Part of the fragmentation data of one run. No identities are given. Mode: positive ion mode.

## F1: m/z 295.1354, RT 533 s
116.9679 62
134.9775 6
195.0363 89
237.0824 100

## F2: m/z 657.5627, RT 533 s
59.0622 35
239.2390 5
309.0511 7
310.0522 6
355.2836 11
356.2945 12
369.2986 8
370.3009 6
383.3153 64
384.3190 100
411.3423 10
411.3534 10
412.3524 11
421.2223 5
440.3863 6
463.4509 4
467.3831 3
524.4776 5
524.4869 8
537.1450 4
551.4961 14
551.5316 4
552.5095 89
580.5305 8
592.3853 11
610.3833 6
616.1918 4
622.4136 15
640.4341 18
655.5170 5

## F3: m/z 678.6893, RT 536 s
59.0654 18
161.1386 3
253.2805 9
264.2735 27
265.2763 11
292.3065 5
293.2971 7
293.3184 5
294.2973 11
294.3175 5
369.3452 18
369.3616 16
369.3801 8
580.5507 28
618.1956 10
642.6428 10
643.5522 33
660.6542 100
660.7023 7
661.4534 14
661.6586 4
661.7021 4

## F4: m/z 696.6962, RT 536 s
59.0625 5
135.1168 5
161.1321 4
243.2078 4
257.2196 6
293.1994 3
293.2136 9
311.2216 12
369.3520 100
579.5437 6
581.5462 76
633.6273 8
679.5660 21
696.6962 39

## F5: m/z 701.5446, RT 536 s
333.2001 8
369.3422 1
581.5489 5
603.5354 4
701.5505 100

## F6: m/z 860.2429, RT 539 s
59.0625 11
184.0708 89
185.0749 10
471.9604 31
563.4688 8
591.8304 8
672.6341 8
825.6976 10
825.7155 3
842.6620 9
860.2532 100

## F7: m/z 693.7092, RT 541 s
59.0631 8
125.1340 2
207.0336 8
215.1843 4
219.2100 3
223.0613 26
225.0420 3
267.0006 4
280.1489 6
281.0524 12
282.0454 4
285.0111 4
297.0780 14
297.0912 5
341.0152 27
342.0172 1
355.0703 28
356.0741 18
370.3693 10
371.0995 19
371.3546 4
429.0896 9
430.0840 5
445.1151 3
445.1374 5
603.6275 5
658.5743 24
676.6500 14
693.7050 100

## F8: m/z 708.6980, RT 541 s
59.0627 15
263.2381 1
264.2662 2
407.3106 1
409.3307 4
411.3454 8
435.3467 7
437.3669 1
463.3727 1
521.4548 1
549.4871 2
575.5032 6
603.5414 1
614.6206 1
632.6305 4
650.6426 1
673.5997 1
691.5898 1
706.4079 1
708.6956 100

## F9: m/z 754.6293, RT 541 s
672.5847 3
672.6216 100
712.3842 8
713.3846 35

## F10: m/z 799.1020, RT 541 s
217.0177 51
393.0389 3
411.0458 100
587.0657 4
605.0737 30
799.1014 20

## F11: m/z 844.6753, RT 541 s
116.9708 8
184.0741 6
195.0367 74
549.4500 2
549.4841 4
599.4962 4
632.6395 4
632.6632 6
784.6111 4
786.6199 10
809.6979 4
827.6934 4
827.7152 12
844.6710 100

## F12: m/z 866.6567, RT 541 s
217.0205 9
672.6274 100
685.5412 3
866.6441 23

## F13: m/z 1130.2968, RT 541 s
223.0630 1
266.9998 2
281.0515 5
297.0825 2
299.0627 1
341.0189 6
355.0706 20
359.0274 1
371.1013 28
415.0349 1
429.0893 14
445.1199 21
503.1071 4
519.1369 5
593.1593 1
1126.6450 1
1130.2916 100

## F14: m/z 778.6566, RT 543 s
209.0117 3
221.0476 7
237.0415 5
239.0575 3
430.0864 3
473.3273 10
479.3055 4
491.3323 11
491.3783 3
507.3347 4
549.4863 4
575.5095 4
709.3636 7
709.3915 7
710.3833 100
731.5845 7
743.6215 59
761.6223 14
778.6577 63

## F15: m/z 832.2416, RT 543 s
147.0650 3
207.0320 3
221.0840 17
225.0424 2
239.0938 2
266.9984 6
281.0510 27
295.1030 5
299.0614 8
326.9654 3
341.0179 13
355.0693 67
359.0272 3
369.1212 2
400.9842 5
415.0362 14
429.0883 20
489.0545 4
503.1068 20
577.1247 10
815.2112 6
829.5598 3
832.2368 100

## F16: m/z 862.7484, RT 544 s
261.2208 6
545.4526 7
549.4854 30
571.4694 16
573.4852 12
599.5030 12
809.6982 11
827.7123 100
862.7422 59

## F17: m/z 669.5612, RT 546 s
119.0868 4
149.1380 3
161.1321 5
175.1482 4
195.0348 6
217.1907 5
243.2091 4
257.2245 4
278.2860 4
287.2788 4
301.2180 9
369.3492 100
628.6293 4
669.5579 91

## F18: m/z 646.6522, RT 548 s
135.1162 2
147.1173 1
161.1322 3
203.1803 1
215.1771 1
219.2153 1
244.2203 2
252.2711 2
258.2210 2
264.2687 18
266.2946 2
277.2118 2
278.2118 1
278.2271 1
278.2839 18
280.3029 2
282.2780 3
292.2970 4
296.2975 3
367.3380 4
368.3367 2
369.3531 24
370.3537 38
382.4064 1
628.6422 13
646.6450 100

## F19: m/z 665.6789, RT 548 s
264.2684 13
265.2704 9
278.2848 11
279.2865 8
629.6416 11
647.6537 100

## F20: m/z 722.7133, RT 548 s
59.0627 21
60.0639 1
264.2658 1
369.3411 1
369.3549 1
423.3449 2
425.3627 4
437.3625 1
449.3701 2
451.3752 1
463.3833 2
479.4105 1
533.4561 1
561.4862 2
575.5027 2
607.5740 1
628.6378 1
646.6478 6
704.7000 2
705.5389 1
720.3788 1
722.7117 100

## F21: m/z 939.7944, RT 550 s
575.5002 6
576.5076 11
601.5167 13
602.5203 20
621.4874 3
622.4915 4
623.5036 3
624.5016 8
648.5101 5
904.7482 100

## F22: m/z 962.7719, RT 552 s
285.2215 2
309.2220 2
339.2899 2
599.5057 6
601.5176 43
623.5020 4
625.5158 14
627.5346 2
645.4954 3
647.4986 3
927.7422 61
962.7744 100

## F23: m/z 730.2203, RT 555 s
207.0316 7
223.0639 19
266.9969 8
281.0506 23
297.0816 12
299.0622 6
341.0175 16
355.0689 49
359.0291 4
367.3342 3
369.3501 100
371.0995 39
429.0888 15
445.1196 13
503.1071 6
695.5737 23
730.2193 27

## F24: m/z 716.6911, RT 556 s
59.0629 33
360.3514 2
640.6277 3
699.5975 1
716.6904 100

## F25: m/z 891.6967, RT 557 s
261.2195 5
573.4890 7
574.4885 14
576.5059 4
577.5173 8
578.5209 11
599.5005 9
600.5057 18
602.5196 4
838.7321 5
856.7402 100
891.7014 68

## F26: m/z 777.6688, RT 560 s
59.0635 13
355.0686 1
439.3730 1
439.3925 1
503.3662 1
504.3657 1
571.4694 3
578.4980 1
717.5339 1
742.7287 1
777.6638 100

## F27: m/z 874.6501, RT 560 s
217.0181 46
680.6184 100
857.7396 5
874.6495 79

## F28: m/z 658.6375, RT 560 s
360.3542 18
640.6277 100
658.6462 19

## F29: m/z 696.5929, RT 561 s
293.2140 7
311.2180 12
339.2893 3
369.3504 93
581.5359 9
661.6051 8
679.5648 7
687.5646 4
696.5869 100

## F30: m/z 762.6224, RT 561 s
463.3774 22
465.3923 44
467.4108 5
489.3928 3
491.4083 16
517.4251 8
519.4404 9
545.4531 14
547.4705 5
573.4853 15
575.4998 6
601.5157 26
680.6176 100
702.6078 5
745.6349 7

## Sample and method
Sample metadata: run type: pooled QC; method: positive ion mode
Dataset: Metabolomics Workbench ST000667 - GNPS - Diabetic Microvascular Plasma/Tissue Comparison
